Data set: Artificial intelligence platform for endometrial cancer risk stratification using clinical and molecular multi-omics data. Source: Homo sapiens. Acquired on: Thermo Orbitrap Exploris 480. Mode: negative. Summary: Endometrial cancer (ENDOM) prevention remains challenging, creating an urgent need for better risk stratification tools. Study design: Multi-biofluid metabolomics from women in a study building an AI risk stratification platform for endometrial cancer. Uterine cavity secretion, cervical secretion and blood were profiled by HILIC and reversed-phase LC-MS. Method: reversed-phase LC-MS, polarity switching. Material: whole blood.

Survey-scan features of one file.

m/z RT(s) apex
210.842 279 6.0e5
195.066 281 1.8e6
100.934 281 2.5e6
83.025 281 9.9e5
350.655 281 6.6e5
313.080 282 9.7e5
562.288 283 7.8e5
289.036 283 7.3e5
96.960 283 3.7e6
340.000 283 3.3e6
174.002 283 2.9e6
112.986 283 1.8e6
132.030 283 1.5e6
347.003 283 1.5e6
102.020 283 8.5e5
401.953 283 8.1e5
75.009 283 6.1e5
164.072 283 6.0e5
152.002 283 5.9e5
167.021 284 6.2e6
335.047 284 5.6e6
357.029 284 3.9e6
146.983 284 3.0e6
215.033 284 2.8e6
171.027 284 2.6e6
96.970 284 2.5e6
78.959 284 1.6e6
116.072 284 1.4e6
103.040 284 1.2e6
87.009 284 1.1e6
128.035 284 1.1e6
148.980 284 1.1e6
217.030 284 9.7e5
223.020 284 9.6e5
351.023 284 9.0e5
247.093 284 8.5e5
247.014 284 8.4e5
88.040 284 7.9e5
134.047 284 7.0e5
145.062 284 5.9e5
